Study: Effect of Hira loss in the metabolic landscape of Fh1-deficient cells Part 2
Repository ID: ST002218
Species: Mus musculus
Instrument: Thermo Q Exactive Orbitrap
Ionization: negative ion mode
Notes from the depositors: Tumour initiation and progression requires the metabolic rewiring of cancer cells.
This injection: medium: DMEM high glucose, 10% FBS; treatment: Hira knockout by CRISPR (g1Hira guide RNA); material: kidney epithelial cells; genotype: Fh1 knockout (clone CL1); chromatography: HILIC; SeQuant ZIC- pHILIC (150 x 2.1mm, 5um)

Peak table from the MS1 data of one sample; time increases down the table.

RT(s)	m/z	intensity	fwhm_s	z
225	143.046	1.2e5	13	-
225	328.046	1.2e5	20	-
227	156.963	1.1e5	10	-
227	413.168	1.0e5	9	-
228	91.040	6.2e5	10	-
228	284.268	1.3e5	31	-
228	264.161	1.0e5	15	-
229	119.035	1.8e5	36	-
229	260.104	1.2e5	16	-
231	308.074	3.1e5	15	-
234	300.120	3.1e5	21	1
234	219.185	1.2e5	205	-
234	235.039	1.1e5	24	-
236	273.076	8.4e5	16	1
236	530.180	7.7e5	18	1
237	467.184	5.1e5	23	1
237	484.165	1.4e5	13	-
238	98.025	6.8e5	10	1
238	358.054	1.2e5	13	-
238	281.099	1.2e5	20	-
238	112.986	1.1e5	50	-
238	83.025	1.0e5	13	-
239	106.041	2.7e5	8	-
239	444.199	2.4e5	20	-
239	226.083	1.5e5	25	-
241	124.984	1.6e5	16	-
241	569.142	1.0e5	10	-
242	213.013	7.7e5	28	-
242	424.101	1.7e5	19	-
243	135.082	1.3e5	35	-
244	280.079	9.2e5	14	1
244	111.020	8.5e5	6	-
244	148.040	8.3e5	97	-
244	128.052	2.7e5	9	-
244	247.094	2.3e5	28	-
244	364.038	1.6e5	16	-
246	129.032	6.1e5	9	-
247	128.026	2.0e5	20	-
247	155.108	1.6e5	33	-
248	87.009	5.7e5	66	-
248	191.031	5.4e5	16	-
248	130.093	4.5e5	16	-
248	239.988	1.8e5	11	-
248	130.100	1.5e5	19	-
248	219.087	1.2e5	9	-
248	71.014	1.2e5	6	-
248	491.151	1.2e5	26	-
248	119.071	1.1e5	10	-
249	128.030	1.3e6	7	-
249	128.028	4.6e5	10	-
249	130.095	2.3e5	45	-
249	236.060	1.6e5	18	-
249	131.093	1.5e5	10	-
249	130.045	1.4e5	19	-
249	701.237	1.2e5	12	-
251	127.996	3.9e5	23	-
251	247.994	1.8e5	12	-
251	295.034	1.6e5	9	-
251	237.092	9.9e4	12	-
252	128.076	3.5e5	12	-
252	158.082	3.3e5	19	-
252	128.017	2.1e5	7	-
252	103.015	1.4e5	14	-
253	280.063	3.2e5	30	-
253	550.212	2.0e5	21	-
253	112.041	1.6e5	33	-
253	302.001	1.4e5	21	-
253	331.151	1.2e5	14	-
254	176.056	9.9e5	25	-
254	129.032	7.8e5	10	1
254	490.148	5.2e5	27	-
254	227.961	3.5e5	27	-
254	218.103	2.6e5	31	-
254	368.108	1.7e5	22	-
254	299.007	1.1e5	10	-
254	144.067	9.8e4	9	-
256	130.092	8.1e5	19	-
256	131.084	5.0e5	17	-
256	430.085	4.0e5	26	-
256	126.905	1.9e5	12	-
256	71.014	1.7e5	7	-
256	112.023	1.4e5	7	-
256	94.038	1.4e5	39	-
256	428.171	1.3e5	6	-
256	221.150	1.1e5	180	-
256	196.073	1.1e5	9	-
256	185.093	1.0e5	14	-
257	128.043	3.1e5	27	-
257	128.074	3.0e5	20	-
257	130.127	1.6e5	17	-
258	366.167	4.7e5	20	1
258	128.053	2.3e5	10	-
258	460.195	1.8e5	16	-
258	140.986	1.8e5	14	-
258	641.173	1.7e5	21	-
258	482.176	1.6e5	15	-
258	223.029	1.6e5	6	-
258	226.012	1.6e5	22	-
258	131.010	1.1e5	7	-
259	128.042	6.8e5	24	-
259	533.231	2.3e5	26	1
259	128.046	2.2e5	20	-
259	109.041	2.1e5	6	-
259	102.020	1.2e5	5	-
259	341.119	1.1e5	9	-
259	95.025	1.1e5	15	-
261	208.029	1.2e6	33	1
261	85.030	7.1e5	31	-
261	73.030	6.3e5	22	-
261	253.050	1.5e5	31	-
261	328.156	1.2e5	10	-
261	128.154	1.0e5	24	-
262	130.042	2.5e5	26	-
262	244.171	1.1e5	8	-
263	144.030	5.1e5	35	-
263	74.025	2.6e5	10	-
263	128.016	2.1e5	13	-
263	160.061	1.5e5	20	-
263	82.030	1.3e5	14	-
263	149.097	1.3e5	166	-
263	83.025	1.1e5	13	-
263	169.123	1.1e5	31	-
264	189.088	3.4e5	33	-
264	71.014	2.4e5	19	-
264	99.045	1.5e5	179	-
266	150.017	5.3e5	53	-
266	294.120	2.5e5	14	-
266	343.126	1.8e5	14	-
266	130.051	1.7e5	14	-
266	128.054	1.7e5	8	-
266	97.041	1.1e5	8	-
267	165.077	2.4e5	15	-
267	275.089	2.1e5	13	-
268	129.033	4.3e5	10	-
268	245.114	1.4e5	18	-
269	297.071	2.4e5	18	-
269	301.042	1.3e5	16	-
271	85.030	6.2e5	15	-
271	357.134	1.3e5	36	-
271	190.010	1.0e5	13	-
272	129.056	3.6e5	21	-
272	317.079	2.5e5	31	1
272	219.167	1.1e5	155	-
273	73.030	6.0e5	23	-
273	130.082	4.5e5	16	-
273	110.025	1.5e5	179	-
274	178.072	5.5e5	16	1
276	102.056	3.5e5	185	-
276	122.976	1.3e5	66	-
276	250.037	1.1e5	34	-
277	98.025	1.0e6	39	-
277	130.082	5.4e5	18	-
277	116.072	5.4e5	19	-
277	130.101	3.3e5	8	-
277	130.072	3.1e5	13	-
277	146.040	1.4e5	25	-
277	130.078	1.1e5	9	-
278	80.965	3.2e5	41	-
278	206.047	2.0e5	34	-
278	130.074	1.4e5	23	-
279	116.035	1.0e6	38	-
279	130.083	4.9e5	6	-
279	74.025	4.0e5	34	-
279	130.103	2.4e5	18	-
279	146.041	1.2e5	16	-
279	199.134	1.1e5	21	-
281	94.981	1.1e6	95	-
281	147.049	1.0e6	35	-
281	126.020	2.4e5	36	-
281	147.030	1.5e5	60	-
281	195.044	1.3e5	30	-
281	355.098	1.2e5	11	-
281	130.076	1.1e5	10	-
282	104.035	2.8e5	35	-
282	265.148	1.3e5	48	-
283	125.097	1.5e5	174	-
283	299.069	1.4e5	28	-
283	193.037	1.1e5	29	-
284	293.099	1.1e5	23	-
286	148.049	2.6e5	16	-
286	283.069	1.6e5	20	-
286	232.026	1.0e5	24	-
287	267.074	2.9e5	19	1
287	467.184	1.3e5	28	-
287	127.040	1.1e5	175	-
287	359.069	1.1e5	18	-
287	176.002	1.0e5	29	-
288	185.057	1.3e5	28	-
288	146.052	1.1e5	31	-
290	129.092	1.3e6	24	-
290	98.025	1.0e6	10	-
290	124.991	9.8e5	24	-
290	188.036	3.2e5	25	-
290	261.055	1.7e5	26	-
290	342.135	1.0e5	34	-
290	246.110	9.9e4	11	-
291	192.034	1.2e6	35	-
291	337.088	3.3e5	21	-
291	231.023	1.3e5	18	-
291	384.178	1.0e5	19	-
